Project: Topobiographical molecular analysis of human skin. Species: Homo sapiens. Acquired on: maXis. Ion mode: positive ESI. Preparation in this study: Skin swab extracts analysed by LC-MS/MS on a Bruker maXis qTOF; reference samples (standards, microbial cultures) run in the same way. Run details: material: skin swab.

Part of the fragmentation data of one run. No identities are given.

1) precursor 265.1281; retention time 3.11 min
105.0328 41
105.0682 38
109.0985 52
113.0193 39
120.0212 52
121.0580 36
129.0520 43
142.0690 38
161.0961 41
173.1208 54
178.1015 50
181.0936 46
183.0224 36
187.1145 46
197.0861 46
199.0644 38
209.1128 79
209.1470 41
210.1205 38
217.0847 36
225.1143 41
227.0267 36
228.1274 54
229.1444 100
231.1360 73
233.0392 36
234.1788 38
237.9482 39
243.1005 39
247.0626 41
248.1388 38
249.1506 70
250.1598 41
257.1383 41
263.1167 59
263.1637 57

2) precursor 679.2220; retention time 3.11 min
141.0897 4
147.0529 3
147.1180 3
167.0679 4
170.0673 3
171.0800 3
191.1062 2
219.1371 2
237.0352 3
240.0413 3
254.0108 4
257.1128 3
265.0668 3
286.1775 3
287.0896 3
335.1715 4
335.2185 3
336.1923 3
337.1031 58
338.1042 25
338.1592 3
338.1957 3
339.1053 4
353.1939 4
365.1331 100
366.1342 36
367.1374 5
367.2029 3
379.2150 3
399.1457 3
400.6764 3
459.3464 3
521.6693 3
529.0789 3
620.3569 4
677.2904 4

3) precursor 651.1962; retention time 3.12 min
175.1133 2
306.1388 2
307.1497 13
308.1479 7
309.1684 3
310.1908 2
315.0806 2
325.1184 2
335.1469 2
335.1796 6
337.0560 4
337.1015 100
337.2056 2
338.1040 25
339.0482 2
339.1071 6
340.1240 1
353.1971 2
358.0733 2
365.1330 3
365.1844 2
366.1391 2
369.1371 2
398.1335 2
481.1256 2
500.9321 2
525.2308 2
525.6365 2
533.1844 2
579.1616 2
610.4680 2
626.1442 2
629.5566 2
631.5286 2

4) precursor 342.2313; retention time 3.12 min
99.0404 2
105.0316 26
106.0365 5
107.0449 2
131.0495 2
133.0852 3
140.0455 2
141.0850 2
143.1017 2
161.0633 2
162.8496 2
163.0733 100
163.1465 3
164.0766 15
181.0464 5
201.0271 2
207.0647 3
209.1124 2
210.0623 3
217.1052 2
225.0211 2
226.0601 2
227.0327 2
237.0535 2
254.2549 2
267.0579 3
278.1260 2
283.0749 2
284.7163 2
291.1530 2
296.1818 3
313.2060 2
325.2230 4
326.9456 2
327.0714 2
340.1131 4

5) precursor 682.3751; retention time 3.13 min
91.0544 2
101.0033 2
136.0765 2
145.0661 3
147.0475 7
147.1011 2
167.0601 2
189.0923 3
191.0708 3
209.1239 2
235.0965 2
267.1449 2
279.1200 6
293.0917 2
309.1761 2
319.1875 2
323.1506 2
337.1022 59
338.1048 23
339.1095 4
339.1725 2
340.2169 2
341.1936 2
365.1324 100
366.1365 39
367.1389 10
367.1976 4
411.2071 3
421.1072 2
439.9210 2
448.3384 2
513.1309 2
520.6932 2
587.2974 2
629.3530 14
630.3575 8

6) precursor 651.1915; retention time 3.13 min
95.0839 3
128.0601 3
133.0622 3
133.0818 4
149.0622 3
186.1014 4
205.0526 3
229.0760 4
261.1067 3
267.8284 4
291.1473 4
299.1831 3
307.1513 10
308.1566 9
321.1263 3
336.1787 3
337.1020 100
338.1054 21
339.1086 6
341.1943 4
353.1990 3
363.1018 4
365.1317 8
365.1876 4
366.1480 6
367.2125 3
371.1318 3
373.0993 4
406.1630 3
469.7159 3
493.1706 4
539.9956 3
551.5747 4
566.3527 3
617.8683 3
630.0404 4

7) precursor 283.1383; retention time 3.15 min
77.0917 42
97.1010 47
105.0304 69
115.0745 38
117.9328 42
123.1141 38
127.1147 40
135.1111 44
137.1268 44
139.0543 53
149.1335 76
153.0860 40
158.1104 42
161.0077 42
161.1288 47
164.0594 45
167.1063 45
173.1561 40
181.0628 64
187.1634 56
191.1006 38
191.1831 42
207.1050 49
217.1314 40
218.9869 42
223.1311 44
243.0352 55
243.0879 40
243.2353 55
249.1889 40
251.1259 58
253.0837 76
265.1721 45
269.1376 65
281.1284 100
281.1677 76

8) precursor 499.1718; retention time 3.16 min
121.0646 14
123.0414 10
135.0649 13
139.0338 10
161.0254 12
164.1053 12
171.1163 12
177.0880 11
185.1101 12
190.0988 12
193.0855 16
201.0327 11
205.0840 11
208.1045 10
219.0016 12
227.1554 11
251.0724 10
257.1382 13
259.1539 11
274.0626 10
293.0014 10
311.0948 12
318.1371 14
331.1470 13
337.1022 100
338.1047 22
343.0970 20
355.1335 11
384.8456 11
397.1898 12
409.1898 11
416.1323 11
417.2443 12
429.1705 12
496.3592 12
497.3119 11

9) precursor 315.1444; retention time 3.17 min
103.0512 4
104.8776 4
105.0315 46
105.0671 13
106.0332 4
106.0768 4
107.0468 55
109.0619 6
133.0619 30
134.0651 4
137.0617 4
149.0575 100
150.0606 17
152.1079 4
153.0657 4
166.0825 4
176.1145 4
177.0874 18
178.0998 4
181.0107 4
181.1150 4
189.0674 5
191.1027 8
198.0334 4
201.0806 5
209.0376 4
211.0662 4
221.9834 4
248.1199 4
258.0892 4
263.1604 4
279.1945 4
285.0384 5
291.0953 4
295.1332 6
313.1604 35

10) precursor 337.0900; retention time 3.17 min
107.0469 17
118.9194 24
119.0799 20
140.1395 18
141.0637 22
175.1422 20
185.0966 17
189.0668 17
195.0399 21
201.1286 23
219.1606 20
221.1163 20
235.0954 19
243.1035 17
258.9235 18
276.9633 19
282.2792 18
295.0263 19
303.1856 17
313.0615 18
321.3103 18
335.1812 100

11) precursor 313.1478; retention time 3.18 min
105.0325 26
105.0691 2
106.0393 3
107.0471 2
123.0785 3
133.0622 3
135.0881 3
137.0570 2
149.0580 100
150.0628 9
150.1429 2
165.0873 3
177.0892 19
181.1240 3
183.0735 2
191.1024 4
209.1139 3
211.0705 3
219.0164 2
219.1400 2
225.0896 4
228.1273 3
229.0808 3
237.0873 6
238.0923 6
241.1007 4
249.0384 2
253.0104 3
253.1287 3
267.0851 3
270.0782 2
273.1287 3
275.2010 3
285.0551 2
295.0865 4
295.1313 6

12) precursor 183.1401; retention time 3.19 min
97.9696 6
115.9591 5
119.0821 5
122.1015 5
123.0414 10
125.0230 6
127.9769 6
133.0301 4
138.0971 5
141.9572 3
147.0697 4
154.1225 7
155.0670 9
156.1365 100
157.1398 14
159.9675 4
164.1282 5
165.0873 6
171.0305 4
181.0509 4

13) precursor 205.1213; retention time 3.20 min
105.0316 10
128.0578 7
145.0131 6
161.0936 13
166.0594 8
167.1321 8
178.1179 100
179.1215 13
184.0891 7
185.1399 8
196.1281 28
202.1308 6
203.0902 7
203.1425 6

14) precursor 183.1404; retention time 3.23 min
95.0820 4
99.0680 5
107.9374 4
122.1037 5
123.0039 4
123.0811 4
125.0552 4
139.0707 4
145.0137 4
145.1017 4
154.1178 4
155.1067 5
156.0738 4
156.1363 100
157.1397 9
159.9650 4
163.0678 4
171.0591 4
181.0504 25
181.0829 4

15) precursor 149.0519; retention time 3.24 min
105.0317 100
106.0357 16
110.9721 5
113.9618 4
119.0430 6
119.0886 5
123.0458 5
132.0048 5
139.9772 5
143.9664 5
145.0163 4

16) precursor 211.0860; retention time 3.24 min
90.8989 2
105.0316 55
106.0378 9
119.0830 2
126.9847 2
128.1366 2
142.0548 2
144.0989 6
147.0167 2
148.9540 2
148.9782 2
149.0578 100
150.0607 14
151.0630 2
151.1116 2
155.0893 2
157.0988 2
164.0671 2
175.1133 2
177.0868 2
178.9995 2
181.0535 2
181.1364 2
186.1458 4
192.1492 2
193.1261 2
198.0642 2
199.0615 2
209.0578 2

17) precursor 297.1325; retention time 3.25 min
121.1018 8
131.0470 8
151.0360 10
152.0417 8
153.0632 8
157.0863 8
157.8798 9
159.1087 10
163.0703 8
165.0643 14
175.1156 13
177.0902 20
179.1431 8
183.0977 10
185.0614 11
189.1023 8
199.0704 11
202.0806 8
204.0858 8
207.0730 9
209.1210 9
215.0840 11
219.1635 9
223.0717 10
223.1282 8
225.0940 15
237.0863 14
245.0884 12
255.0988 8
257.2429 18
258.0477 8
261.1280 9
279.1360 36
280.1433 14
295.1859 14
297.1311 100

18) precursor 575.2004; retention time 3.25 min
111.0412 4
113.0573 3
133.0842 4
137.0966 3
159.0887 3
183.9461 3
192.0748 3
212.0842 3
229.0682 3
231.0766 3
233.0744 15
235.1259 4
238.1169 4
263.0636 3
263.1185 3
298.0838 4
309.1959 4
314.0838 3
315.1512 4
337.1034 8
365.1333 100
366.1357 21
366.7822 4
367.1465 4
367.2033 3
367.2507 4
373.0110 4
413.1770 3
420.8747 3
438.2380 3
439.1333 5
440.1379 4
481.2665 3
498.2834 3
500.9720 3
567.3232 3

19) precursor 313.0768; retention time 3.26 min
105.0315 38
106.0332 5
108.0159 5
109.0308 4
125.0342 6
134.8894 5
149.0572 100
149.0975 12
150.0592 14
150.1258 5
157.0814 5
169.9791 5
177.0953 10
180.0250 5
185.1102 7
189.1270 5
193.1261 5
203.0788 5
208.0156 5
209.1096 10
210.1084 5
226.0262 5
230.0442 6
231.1734 6
239.0873 6
240.2292 6
251.1355 5
253.0674 6
255.1115 6
267.1164 5
268.1703 5
279.1481 5
279.2212 5
287.0256 6
298.1559 5
311.1809 8

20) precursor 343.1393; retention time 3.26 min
96.0869 4
99.0423 4
105.0319 73
106.0357 9
116.9805 4
123.0767 4
125.0942 4
128.0579 4
129.0543 5
139.0707 4
141.0849 5
142.9781 5
149.0559 4
153.1248 5
155.0126 4
155.1040 5
163.0736 100
164.0745 28
165.0804 4
169.0809 4
173.1157 4
177.9742 4
181.0482 7
182.0474 4
187.0601 4
223.1283 4
237.1025 4
283.1719 5
290.1531 4
298.1108 4
305.1350 4
312.0811 5
316.1367 5
317.6834 4
327.0670 4
341.1978 5

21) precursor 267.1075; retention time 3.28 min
95.0859 41
105.0304 40
111.1145 86
123.1120 35
124.9653 35
125.0920 37
135.0811 62
138.9863 32
147.1141 32
148.0188 41
149.0607 32
159.1162 41
161.0935 35
163.1084 35
165.0888 40
173.0594 62
193.1565 33
195.0872 35
201.0919 35
203.0978 49
205.1894 40
214.0227 37
215.0186 76
227.0338 40
229.0723 35
231.1334 41
232.1357 40
238.1107 37
247.0844 40
249.1424 52
249.1827 35
256.1096 49
261.0586 43
263.0572 35
265.0991 32
265.1375 100

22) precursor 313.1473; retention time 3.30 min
97.0677 2
97.0971 2
99.0403 2
105.0313 12
107.0460 2
109.1014 2
110.1004 2
125.0932 2
127.0766 2
137.0918 2
143.1021 5
149.0576 100
150.0621 8
155.1020 2
161.9982 2
167.0704 2
177.0869 11
178.9968 2
209.1165 4
215.1789 2
224.9912 2
225.1028 3
229.0780 3
233.1147 2
235.0881 2
239.0934 2
249.0290 2
249.1158 2
253.0611 2
259.0771 2
263.1613 2
277.1791 4
279.1846 3
280.1438 2
295.1527 2
311.1459 5

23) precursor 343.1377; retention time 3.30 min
105.0319 43
106.0350 11
114.0998 2
125.0986 2
133.0622 3
139.0074 3
147.1180 2
155.1042 3
163.0738 100
164.0782 9
169.0860 3
183.0950 3
189.0914 3
190.0714 2
209.0578 2
210.0939 3
211.0638 2
226.0063 2
229.0742 2
229.1495 3
233.1515 3
237.0749 3
250.0685 3
252.0847 3
254.0520 3
257.1447 3
263.0916 3
263.2023 2
283.1283 3
284.1194 3
293.1724 3
301.0672 3
307.1886 4
327.1181 2
328.0804 3
341.1281 2

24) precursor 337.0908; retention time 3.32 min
91.0544 15
107.0881 15
137.0990 16
138.9629 23
147.0746 15
150.0576 15
151.0676 16
151.1458 15
167.0704 15
173.1274 14
177.1238 15
191.1034 19
192.0859 15
221.0484 13
221.0817 18
227.1315 15
235.0009 13
235.0833 17
244.0779 15
275.0740 13
280.9914 18
291.1768 15
295.1152 14
296.0279 16
299.1512 13
306.1841 15
309.0714 18
313.0652 12
334.1786 13
335.1369 13
335.1799 100
335.2589 13

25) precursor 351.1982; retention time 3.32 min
105.0671 26
125.0942 25
128.0624 33
151.0969 31
213.0814 21
231.0858 21
235.0887 22
237.1147 33
241.0311 24
243.1005 39
267.0482 25
271.1641 21
279.0850 21
293.1356 31
295.0403 22
295.1391 27
303.0899 27
314.2044 21
317.1627 28
329.0737 22
332.1826 30
333.1646 21
333.1995 22
336.1878 22
349.1097 27
349.1589 100
349.2061 36

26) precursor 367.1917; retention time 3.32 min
105.0328 1
108.0883 1
119.0843 1
125.9696 1
135.1181 1
136.0464 1
183.1058 1
185.1142 2
195.0972 2
205.1182 1
215.1381 1
220.1064 1
234.1173 1
237.1576 2
237.2188 1
243.0941 3
244.1016 1
251.1209 8
259.0995 2
261.0907 2
266.1427 1
291.1546 3
292.1581 1
293.1410 1
302.2379 2
306.1597 1
309.1637 5
319.1451 1
323.1247 1
335.0951 2
335.1897 1
343.1681 1
348.3845 1
349.1883 1
365.1335 100
365.1862 5

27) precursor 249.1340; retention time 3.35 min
105.0691 84
113.0594 77
113.9618 61
135.1181 61
137.0547 68
139.0449 74
157.0664 68
160.0537 74
160.0757 65
163.0703 74
169.0834 87
173.0462 65
173.1273 71
175.0159 65
179.0686 84
180.9545 65
187.1036 77
191.0567 94
199.0728 61
215.0972 81
216.1190 77
218.1052 68
219.0546 100
220.0975 77
225.9614 61
231.1323 55
233.1466 52
235.0649 77
247.1188 68
247.1625 74

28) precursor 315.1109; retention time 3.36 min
105.0323 31
106.0332 3
107.0477 6
115.0523 4
116.0580 5
129.0666 4
133.0622 5
141.0731 3
144.0546 3
145.0677 7
149.0049 3
149.0573 75
150.0599 12
161.0939 4
169.0986 4
174.8030 3
177.0890 7
189.0695 5
199.0709 6
211.0721 44
212.0759 7
225.0886 17
226.0891 9
237.0867 12
238.0962 4
241.0824 12
251.1084 5
253.1174 4
278.8326 4
279.1356 100
280.1398 25
281.1414 6
293.1477 5
297.1450 6
298.1479 6
313.1591 12

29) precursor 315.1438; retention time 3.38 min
105.0313 11
106.0363 2
117.0902 1
128.0579 1
133.0600 2
143.0827 1
146.1598 1
147.0915 1
149.0581 43
150.0617 6
155.0581 1
159.0310 1
167.1456 1
174.0678 1
177.0893 8
178.0909 2
199.1429 1
201.0271 1
210.1199 1
211.0717 5
212.0842 1
225.0896 1
234.1027 1
237.0876 3
237.1331 1
240.0998 1
241.0988 2
243.0774 1
257.1288 2
272.0356 1
279.1346 14
296.2023 1
297.1519 2
298.0838 1
313.1597 100
313.2622 1

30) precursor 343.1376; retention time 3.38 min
95.9895 2
105.0315 54
105.0671 3
106.0336 7
108.9727 2
119.0864 4
135.1135 3
143.0837 3
143.1041 4
149.0583 4
151.0212 2
163.0728 100
164.0750 13
165.0814 2
165.1282 3
174.0704 3
177.0868 2
183.0762 3
183.1031 2
188.0158 3
193.1178 2
193.1600 2
200.0586 2
207.0332 2
207.1706 2
217.0729 3
244.0189 2
247.0876 2
256.1064 3
270.0227 2
275.0806 2
302.1342 2
307.1450 3
323.1739 3
327.1865 3
341.2482 3

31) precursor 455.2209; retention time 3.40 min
174.0712 2
183.0762 2
193.0609 1
202.0656 2
229.0886 6
238.0932 1
241.0741 1
257.0675 8
258.0718 1
259.0822 1
274.1243 1
275.0780 11
276.0813 1
310.1521 100
311.1544 6
312.1493 2
329.1245 1
385.1147 2

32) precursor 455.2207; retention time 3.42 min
111.0442 1
165.0644 2
174.0702 4
183.0767 2
185.0107 1
193.0596 3
201.1095 1
203.0213 1
213.0901 1
215.0886 1
221.0291 1
225.1076 1
229.0875 7
231.0900 2
238.0949 1
239.0548 1
241.0701 3
257.0674 7
258.0714 1
259.0826 2
274.1237 3
275.0781 14
275.1105 1
276.0803 5
277.0880 2
293.0874 1
310.1515 100
310.7408 1
311.1531 9
312.1495 2
329.1292 1
347.1354 2
385.1086 1
453.2767 1

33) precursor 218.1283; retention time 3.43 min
101.0593 5
102.0582 1
105.0352 2
109.0940 1
111.0420 18
112.0469 1
123.0789 1
126.9825 2
129.0525 25
130.0571 2
131.0550 1
133.0508 1
137.0958 3
138.0948 2
147.0479 2
147.0641 3
152.0417 1
155.0547 1
155.1074 3
159.0798 1
161.0456 1
165.0894 1
173.0777 1
177.1238 1
178.1068 1
178.9277 1
183.1003 8
184.1033 1
185.1074 2
191.0814 1
201.1104 100
202.1132 14
203.1171 2
203.1950 1
207.1391 1
216.1220 1

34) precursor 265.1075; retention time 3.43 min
107.0888 6
129.0204 6
129.0362 6
140.0760 6
147.0317 5
152.0834 7
159.0294 10
162.1349 7
165.0413 9
166.9991 15
183.0735 6
185.0138 6
186.0093 5
195.1344 6
197.0666 7
202.0630 6
203.0203 9
205.1182 6
221.0217 6
223.0362 5
223.0921 100
224.0943 18
225.0956 7
228.1664 7
229.0866 20
233.0726 5
242.1126 7
244.1120 5
245.0510 6
245.0728 6
246.0012 5
247.1293 13
254.1122 5
257.0667 10
263.0871 9
263.1201 8

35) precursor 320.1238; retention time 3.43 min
96.9914 5
97.0214 7
111.0119 5
119.0886 5
120.0309 5
124.0469 6
125.0952 5
129.0181 5
152.0417 5
159.0059 5
163.0729 5
163.1059 6
167.0016 5
185.0121 19
188.0676 5
201.1106 8
202.1119 5
203.0182 18
203.1173 10
205.0242 5
215.1384 5
220.0823 10
221.0344 11
222.0868 5
229.0890 100
230.0867 7
236.0920 5
238.0927 12
239.1027 6
260.0252 5
272.0303 5
276.0575 5
297.0378 6
308.1388 6
318.0421 4
318.1655 5

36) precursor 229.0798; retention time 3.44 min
95.0490 22
97.0305 26
97.9689 27
99.0434 39
105.0712 26
110.1067 26
119.0799 23
124.9808 20
125.0431 25
125.0601 21
127.0724 100
127.1080 37
129.0678 20
133.0984 47
149.0596 45
149.1287 21
150.0575 22
153.0909 33
165.0209 25
170.8382 23
171.1344 40
184.0513 23
185.0083 31
187.1254 24
191.1405 50
202.0686 24
203.0165 27
208.0787 21
209.1515 35
210.1228 22
210.1671 21
211.0937 31
218.0847 23
220.0795 24
221.0882 22
227.1223 21

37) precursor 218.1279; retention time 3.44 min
95.0820 1
101.0575 10
102.0606 1
105.0315 5
111.0420 18
112.0449 1
119.0799 2
122.1037 1
129.0514 17
130.0576 4
137.0980 2
137.8962 1
139.1138 2
145.0418 2
147.0630 1
147.9559 2
155.0299 1
155.1027 2
169.0653 2
173.0803 1
173.1326 2
175.0922 1
181.0481 1
183.0999 5
184.1052 4
185.0154 2
187.0655 2
193.8395 1
196.0770 2
197.0107 3
198.0977 2
201.1105 100
202.1130 13
203.0180 2
203.1222 2
210.0680 2

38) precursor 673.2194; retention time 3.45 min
109.0266 14
133.0645 12
137.0589 19
149.0553 14
151.0358 100
152.0421 14
163.0760 11
169.0464 13
171.0929 9
175.1107 8
181.0467 42
199.0617 8
207.0675 8
211.0575 15
253.0927 15
296.0825 11
313.0885 73
313.1656 10
314.0946 14
315.1040 11
319.8557 8
327.1547 17
328.1564 10
331.1495 14
333.1663 8
335.1823 13
342.1485 9
343.0995 39
345.1622 10
379.0097 9
407.1413 8
421.1673 10
487.1448 9
515.7012 9
580.5233 14
657.2585 8

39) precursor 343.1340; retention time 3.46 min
99.0403 3
105.0328 36
106.0332 5
110.0337 4
131.9842 3
135.0488 4
141.0896 3
147.1180 4
154.0265 3
162.0589 3
163.0736 100
164.0771 15
167.0652 5
173.0750 3
177.0550 3
177.0882 3
193.0100 4
211.1355 3
222.0604 3
237.0320 3
239.1303 3
242.1033 3
243.0787 3
243.1376 3
281.0780 3
285.0395 3
285.0642 7
291.0444 3
291.1598 3
292.1920 3
301.0390 3
309.1971 4
326.2341 3
327.7909 3
328.0789 5
341.1416 6

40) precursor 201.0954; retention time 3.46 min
93.0592 8
95.0839 6
97.0638 5
101.0574 21
106.9893 6
109.0993 5
110.0942 5
111.0423 100
112.0475 6
114.9721 6
115.9698 6
123.0832 10
124.9874 5
127.0788 7
129.0531 69
130.0562 16
133.0461 8
135.0786 6
135.9977 6
137.0908 5
139.1122 8
147.0645 8
149.0947 6
153.1542 6
155.1040 11
156.0990 8
156.1375 9
163.1871 7
165.0898 7
183.0994 10
183.1501 7
184.1079 6
185.1155 6
190.0631 7
